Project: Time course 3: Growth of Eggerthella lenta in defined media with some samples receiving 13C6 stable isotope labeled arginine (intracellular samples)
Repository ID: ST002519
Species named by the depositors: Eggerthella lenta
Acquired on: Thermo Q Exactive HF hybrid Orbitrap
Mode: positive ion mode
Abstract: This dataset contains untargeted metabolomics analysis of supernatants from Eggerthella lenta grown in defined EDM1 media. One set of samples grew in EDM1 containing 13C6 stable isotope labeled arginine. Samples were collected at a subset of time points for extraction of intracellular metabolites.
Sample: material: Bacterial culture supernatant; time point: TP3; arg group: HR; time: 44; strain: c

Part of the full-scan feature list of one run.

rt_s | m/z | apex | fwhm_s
450 | 95.049 | 1.6e5 | 5
450 | 209.946 | 4.0e4 | 13
451 | 215.104 | 5.9e4 | 6
451 | 121.966 | 4.5e4 | 13
453 | 146.093 | 6.5e5 | 4
453 | 151.109 | 2.6e5 | 4
453 | 139.050 | 4.0e4 | 5
453 | 74.098 | 8.8e4 | 14
453 | 231.103 | 4.8e4 | 5
454 | 64.016 | 1.0e5 | 5
454 | 142.948 | 5.7e4 | 14
454 | 126.055 | 4.1e4 | 7
454 | 150.128 | 4.0e4 | 25
454 | 230.085 | 3.9e4 | 32
455 | 214.146 | 2.0e5 | 5
455 | 107.967 | 5.2e4 | 8
455 | 164.930 | 4.6e4 | 7
455 | 90.977 | 3.2e5 | 3
455 | 304.894 | 7.5e4 | 12
455 | 117.067 | 5.5e4 | 3
455 | 214.122 | 5.0e4 | 9
455 | 243.942 | 3.9e4 | 3
457 | 120.104 | 4.5e5 | 16
457 | 137.130 | 2.1e5 | 4
457 | 84.081 | 1.6e5 | 18
457 | 132.113 | 1.3e5 | 4
457 | 294.033 | 4.8e4 | 5
458 | 226.045 | 2.7e5 | 5
458 | 236.108 | 9.4e4 | 5
458 | 362.020 | 1.2e5 | 6
459 | 182.081 | 6.6e5 | 6
459 | 116.050 | 2.1e5 | 3
459 | 121.087 | 7.8e4 | 4
459 | 140.068 | 4.8e4 | 7
460 | 294.939 | 2.9e5 | 6
460 | 498.902 | 1.6e5 | 6
460 | 566.889 | 1.2e5 | 5
460 | 634.876 | 5.7e4 | 5
460 | 220.168 | 5.5e4 | 6
460 | 702.863 | 4.6e4 | 4
460 | 185.115 | 4.6e4 | 6
460 | 64.016 | 5.3e5 | 6
460 | 362.927 | 4.6e5 | 6
460 | 116.064 | 3.6e5 | 8
460 | 430.914 | 3.1e5 | 6
460 | 165.131 | 1.8e5 | 9
460 | 218.152 | 1.6e5 | 6
460 | 115.720 | 1.3e5 | 4
460 | 116.422 | 1.3e5 | 4
460 | 165.055 | 1.1e5 | 6
460 | 116.061 | 1.1e5 | 10
460 | 239.145 | 7.2e4 | 8
460 | 207.107 | 4.4e4 | 6
461 | 116.048 | 3.7e5 | 3
461 | 298.025 | 3.6e5 | 6
461 | 363.997 | 1.8e5 | 6
461 | 116.059 | 9.7e4 | 6
461 | 366.012 | 9.6e4 | 6
461 | 501.987 | 9.5e4 | 6
461 | 224.134 | 5.6e4 | 8
461 | 434.000 | 1.1e5 | 6
461 | 435.070 | 7.6e4 | 5
461 | 569.975 | 7.4e4 | 5
461 | 567.959 | 6.5e4 | 6
461 | 214.205 | 4.5e4 | 32
462 | 431.984 | 1.4e5 | 6
462 | 230.038 | 1.1e5 | 6
462 | 499.972 | 7.9e4 | 7
462 | 331.169 | 6.5e4 | 5
462 | 180.075 | 6.4e4 | 7
462 | 501.043 | 4.7e4 | 4
462 | 238.068 | 4.5e4 | 8
462 | 635.947 | 4.1e4 | 5
462 | 80.050 | 3.9e4 | 8
463 | 296.010 | 4.6e5 | 6
463 | 118.081 | 1.8e5 | 6
463 | 111.092 | 1.3e5 | 54
463 | 297.080 | 1.3e5 | 3
463 | 329.153 | 1.3e5 | 6
463 | 365.067 | 9.5e4 | 4
463 | 436.141 | 9.1e4 | 2
463 | 121.088 | 9.1e4 | 5
463 | 433.055 | 8.2e4 | 5
463 | 367.083 | 8.1e4 | 4
463 | 246.116 | 7.5e4 | 6
463 | 197.167 | 4.8e4 | 13
463 | 502.113 | 4.6e4 | 3
463 | 109.076 | 4.0e4 | 30
463 | 138.053 | 1.4e5 | 4
463 | 85.076 | 1.2e5 | 27
463 | 215.105 | 8.4e4 | 4
463 | 116.425 | 8.2e4 | 8
463 | 98.060 | 8.0e4 | 12
463 | 118.110 | 6.6e4 | 5
463 | 311.233 | 5.7e4 | 7
463 | 120.093 | 4.1e4 | 5
464 | 92.037 | 1.8e5 | 13
464 | 165.064 | 6.9e4 | 15
464 | 116.077 | 5.2e5 | 7
464 | 95.049 | 2.4e5 | 14
464 | 60.045 | 2.4e5 | 6
464 | 250.178 | 8.0e4 | 7
464 | 175.119 | 6.8e4 | 10
464 | 196.119 | 5.6e4 | 19
464 | 118.067 | 5.5e4 | 20
464 | 141.102 | 5.4e4 | 7
464 | 150.128 | 4.0e4 | 24
465 | 214.070 | 2.6e5 | 8
465 | 88.076 | 2.0e5 | 14
465 | 119.086 | 6.3e4 | 22
466 | 214.149 | 3.0e5 | 30
466 | 215.104 | 9.6e4 | 10
466 | 216.923 | 7.9e4 | 8
466 | 243.942 | 6.3e4 | 11
466 | 229.155 | 5.7e4 | 6
466 | 198.196 | 5.7e4 | 5
466 | 214.044 | 5.5e4 | 6
466 | 102.128 | 1.6e5 | 7
466 | 260.151 | 4.2e4 | 26
467 | 198.177 | 1.8e5 | 8
467 | 196.180 | 1.4e5 | 10
467 | 139.050 | 4.2e4 | 8
468 | 164.930 | 7.1e4 | 20
468 | 118.070 | 5.2e4 | 14
468 | 148.043 | 5.1e4 | 3
468 | 132.107 | 5.0e4 | 5
468 | 90.055 | 4.3e5 | 14
468 | 214.067 | 2.6e5 | 4
468 | 60.045 | 2.5e5 | 6
468 | 214.116 | 1.4e5 | 13
468 | 107.967 | 1.0e5 | 25
468 | 60.056 | 7.9e4 | 24
468 | 80.948 | 5.0e4 | 10
470 | 77.039 | 6.6e5 | 15
470 | 95.049 | 2.1e5 | 8
470 | 73.076 | 1.2e5 | 32
470 | 252.045 | 4.7e4 | 23
470 | 104.071 | 3.2e5 | 5
472 | 158.024 | 1.0e5 | 11
472 | 148.097 | 3.9e5 | 6
472 | 86.060 | 1.0e5 | 7
472 | 198.196 | 6.3e4 | 7
472 | 132.105 | 5.6e4 | 8
472 | 220.170 | 4.6e4 | 10
473 | 70.065 | 4.3e5 | 7
473 | 198.177 | 1.9e5 | 6
473 | 88.076 | 1.8e5 | 9
473 | 196.180 | 1.4e5 | 9
473 | 133.085 | 1.4e5 | 4
473 | 216.081 | 9.4e4 | 10
473 | 214.109 | 3.8e5 | 9
473 | 214.031 | 2.8e5 | 8
473 | 304.894 | 1.2e5 | 18
473 | 171.186 | 8.9e4 | 3
473 | 196.187 | 6.4e4 | 6
473 | 78.042 | 4.8e4 | 18
474 | 216.073 | 4.4e4 | 4
475 | 196.161 | 1.8e5 | 12
475 | 195.155 | 5.7e5 | 6
475 | 139.050 | 4.2e4 | 4
477 | 196.220 | 6.0e4 | 34
477 | 239.106 | 5.2e4 | 4
477 | 214.041 | 4.8e4 | 8
477 | 197.168 | 1.0e5 | 10
477 | 196.152 | 8.2e4 | 16
478 | 200.074 | 5.2e4 | 10
479 | 198.181 | 1.3e5 | 6
479 | 218.212 | 3.9e4 | 17
479 | 196.162 | 2.5e5 | 25
479 | 92.037 | 2.2e5 | 9
479 | 102.128 | 1.7e5 | 51
479 | 220.170 | 5.0e4 | 8
479 | 124.076 | 3.9e4 | 7
480 | 90.055 | 5.8e5 | 5
480 | 120.104 | 3.3e5 | 34
480 | 114.091 | 3.1e5 | 33
480 | 100.112 | 1.5e5 | 4
480 | 195.123 | 5.5e4 | 7
480 | 233.122 | 5.4e4 | 23
480 | 287.889 | 4.3e4 | 17
480 | 277.910 | 4.2e4 | 17
480 | 138.996 | 3.9e4 | 22
480 | 70.065 | 3.2e5 | 4
480 | 120.081 | 3.0e5 | 63
480 | 95.049 | 2.5e5 | 12
480 | 134.060 | 1.4e5 | 7
480 | 119.086 | 6.9e4 | 5
480 | 231.130 | 5.0e4 | 4
481 | 132.077 | 5.0e5 | 3
481 | 214.112 | 2.1e5 | 10
481 | 189.124 | 1.1e5 | 3
481 | 196.184 | 7.9e4 | 16
481 | 214.153 | 6.4e4 | 7
481 | 196.153 | 5.6e4 | 4
481 | 103.956 | 5.4e4 | 23
481 | 214.133 | 3.9e4 | 8
481 | 180.990 | 3.8e4 | 23
482 | 196.180 | 1.6e5 | 8
482 | 214.116 | 1.1e5 | 3
482 | 211.963 | 9.6e4 | 3
482 | 134.019 | 9.6e4 | 3
482 | 159.121 | 6.4e4 | 96
482 | 198.196 | 6.1e4 | 8
482 | 213.975 | 5.9e4 | 74
482 | 118.069 | 5.0e4 | 8
482 | 139.050 | 4.9e4 | 5
482 | 213.968 | 4.5e4 | 19
482 | 239.150 | 4.5e4 | 10
482 | 199.975 | 4.0e4 | 17
483 | 60.045 | 2.9e5 | 4
484 | 88.076 | 1.9e5 | 10
484 | 214.056 | 1.1e5 | 8
484 | 147.077 | 4.6e4 | 4
484 | 169.108 | 3.9e4 | 5
484 | 214.029 | 2.0e5 | 10
486 | 70.065 | 2.6e5 | 5
486 | 75.100 | 2.3e5 | 12
486 | 209.946 | 5.1e4 | 24
486 | 200.074 | 5.0e4 | 29
486 | 216.073 | 4.9e4 | 6
487 | 214.064 | 1.4e5 | 12
488 | 92.037 | 1.9e5 | 2
488 | 196.180 | 1.5e5 | 18
489 | 119.086 | 6.5e4 | 15
489 | 584.860 | 4.5e4 | 5
489 | 196.187 | 5.6e4 | 10
490 | 129.102 | 1.6e5 | 7
490 | 213.208 | 8.3e4 | 3
490 | 214.977 | 7.9e4 | 3
490 | 303.213 | 5.6e4 | 4
490 | 220.170 | 4.8e4 | 9
491 | 70.065 | 2.9e5 | 6
491 | 241.100 | 2.2e5 | 9
491 | 129.066 | 8.0e4 | 4
491 | 189.124 | 7.7e4 | 2
491 | 199.131 | 3.9e4 | 4
491 | 434.084 | 3.2e5 | 4
491 | 293.044 | 2.1e5 | 5
491 | 204.991 | 1.4e5 | 5
491 | 146.027 | 1.3e5 | 5
491 | 163.054 | 1.3e5 | 4
491 | 198.181 | 1.2e5 | 6
491 | 305.070 | 8.1e4 | 6
491 | 228.105 | 7.4e4 | 95
491 | 585.080 | 5.9e4 | 4
491 | 416.098 | 5.8e4 | 3
491 | 282.976 | 5.6e4 | 5
491 | 292.035 | 4.5e4 | 4
491 | 168.100 | 4.4e4 | 3
492 | 214.071 | 4.2e5 | 7
492 | 180.125 | 4.0e5 | 3
492 | 412.102 | 3.3e5 | 4
492 | 84.045 | 3.3e5 | 4
492 | 121.063 | 2.4e5 | 4
492 | 411.094 | 2.2e5 | 4
492 | 88.076 | 2.2e5 | 11
492 | 196.159 | 2.1e5 | 54
492 | 112.087 | 1.5e5 | 4
492 | 175.108 | 1.5e5 | 3
492 | 433.076 | 1.4e5 | 4
492 | 304.036 | 1.3e5 | 3
492 | 456.066 | 1.2e5 | 5
492 | 333.149 | 1.1e5 | 3
492 | 196.153 | 8.2e4 | 3
492 | 607.061 | 8.0e4 | 3
492 | 196.119 | 6.3e4 | 31
492 | 95.060 | 5.3e4 | 3
492 | 159.027 | 4.9e4 | 31
492 | 248.009 | 4.1e4 | 5
492 | 170.129 | 6.0e4 | 39
492 | 196.100 | 3.9e4 | 2
493 | 203.114 | 3.5e5 | 3
493 | 214.145 | 2.8e5 | 8
493 | 249.017 | 1.7e5 | 5
493 | 315.025 | 1.7e5 | 7
493 | 208.131 | 1.6e5 | 3
493 | 173.092 | 1.2e5 | 3
493 | 139.050 | 5.8e4 | 9
493 | 293.944 | 4.3e4 | 8
493 | 228.232 | 4.1e4 | 35
493 | 214.311 | 3.9e4 | 6
493 | 164.030 | 5.4e5 | 8
493 | 235.150 | 2.8e5 | 2
493 | 122.081 | 2.7e5 | 7
493 | 95.049 | 2.7e5 | 10
493 | 175.119 | 2.2e5 | 6
493 | 122.097 | 1.1e5 | 102
493 | 182.082 | 5.3e4 | 7
494 | 214.032 | 3.3e5 | 45
494 | 130.086 | 1.9e5 | 40
494 | 215.105 | 9.8e4 | 4
494 | 184.072 | 8.5e4 | 3
494 | 214.140 | 7.4e4 | 7
494 | 196.151 | 5.5e4 | 9
494 | 198.196 | 5.5e4 | 5
494 | 304.958 | 5.1e4 | 5
495 | 90.055 | 4.6e5 | 7
495 | 238.124 | 3.7e5 | 8
495 | 142.004 | 1.8e5 | 39
495 | 219.991 | 1.3e5 | 9
495 | 106.086 | 1.1e5 | 90
495 | 233.107 | 6.8e4 | 9
495 | 217.098 | 6.1e4 | 45
495 | 218.153 | 5.4e4 | 69
495 | 195.123 | 4.6e4 | 11
495 | 241.972 | 9.7e4 | 6
495 | 148.043 | 4.9e4 | 4
495 | 150.113 | 4.3e4 | 34
496 | 161.092 | 1.1e5 | 4
496 | 263.955 | 4.6e4 | 9
496 | 213.967 | 4.2e4 | 19
497 | 214.029 | 1.8e5 | 4
497 | 214.116 | 1.4e5 | 10
497 | 196.156 | 9.8e4 | 4
497 | 159.027 | 5.5e4 | 6
497 | 90.055 | 4.2e5 | 4
497 | 74.060 | 2.7e5 | 2
497 | 140.144 | 6.2e4 | 3
497 | 214.053 | 5.6e4 | 7
497 | 250.178 | 5.2e4 | 14
497 | 162.907 | 5.1e4 | 9
498 | 198.177 | 2.3e5 | 28
498 | 214.035 | 2.0e5 | 4
498 | 76.039 | 1.6e5 | 2
498 | 215.081 | 9.0e4 | 6
498 | 215.077 | 4.9e4 | 10
498 | 216.073 | 4.6e4 | 8
499 | 197.947 | 7.6e4 | 5
499 | 165.064 | 4.3e4 | 8
499 | 214.129 | 4.0e4 | 4
500 | 180.125 | 2.6e5 | 3
500 | 198.181 | 1.4e5 | 6
500 | 120.003 | 5.0e4 | 4
501 | 198.196 | 4.5e4 | 3
501 | 115.087 | 6.2e5 | 11
501 | 120.104 | 3.0e5 | 6
501 | 70.065 | 2.3e5 | 2
501 | 247.129 | 6.6e4 | 2
502 | 60.045 | 3.2e5 | 8
502 | 88.076 | 1.8e5 | 6
502 | 196.154 | 6.6e4 | 7
502 | 195.123 | 4.4e4 | 21
502 | 90.091 | 4.0e4 | 33
502 | 365.106 | 6.7e4 | 4
502 | 231.130 | 5.3e4 | 3
503 | 159.969 | 1.3e5 | 22
503 | 214.122 | 5.8e4 | 3
503 | 90.055 | 4.7e5 | 11
503 | 61.040 | 1.2e5 | 58
503 | 214.119 | 1.1e5 | 4
503 | 253.161 | 6.4e4 | 6
503 | 158.020 | 5.0e4 | 6
504 | 214.057 | 1.0e5 | 13
504 | 90.977 | 6.3e4 | 13
504 | 159.027 | 4.2e4 | 6
505 | 60.045 | 3.8e5 | 8
505 | 197.168 | 1.1e5 | 46
505 | 214.152 | 5.4e4 | 6
506 | 95.049 | 2.5e5 | 18
506 | 70.065 | 2.4e5 | 5
506 | 88.076 | 1.9e5 | 4
506 | 92.037 | 1.8e5 | 22
506 | 78.042 | 5.4e4 | 19
506 | 198.196 | 4.9e4 | 9
506 | 277.911 | 4.0e4 | 17
506 | 87.092 | 5.7e5 | 4
506 | 215.104 | 8.5e4 | 7
506 | 180.990 | 4.5e4 | 31
507 | 214.064 | 1.4e5 | 11
507 | 199.975 | 4.8e4 | 17
507 | 139.963 | 4.7e4 | 47
508 | 142.004 | 1.7e5 | 9
508 | 223.988 | 9.4e4 | 52
508 | 213.208 | 8.5e4 | 7
508 | 107.967 | 7.6e4 | 20
508 | 304.894 | 6.6e4 | 11
508 | 118.069 | 5.2e4 | 20
508 | 164.930 | 5.1e4 | 8
508 | 209.946 | 4.4e4 | 12
508 | 287.889 | 3.9e4 | 12
509 | 197.166 | 4.8e4 | 6
510 | 166.053 | 1.4e5 | 5
510 | 214.119 | 7.8e4 | 6
511 | 214.130 | 5.8e4 | 11
511 | 252.198 | 4.5e4 | 3
511 | 218.125 | 4.4e5 | 3
511 | 224.146 | 2.2e5 | 3
511 | 225.148 | 1.0e5 | 4
511 | 242.023 | 8.2e4 | 2
511 | 268.983 | 7.7e4 | 2
512 | 87.092 | 5.7e5 | 21
512 | 90.055 | 4.3e5 | 4
512 | 148.080 | 3.9e5 | 6
512 | 152.093 | 1.5e5 | 6
512 | 191.041 | 1.4e5 | 4
512 | 215.105 | 8.7e4 | 9
512 | 101.071 | 5.4e4 | 6
512 | 114.092 | 3.2e5 | 44
512 | 198.177 | 2.2e5 | 11
512 | 192.138 | 1.6e5 | 79
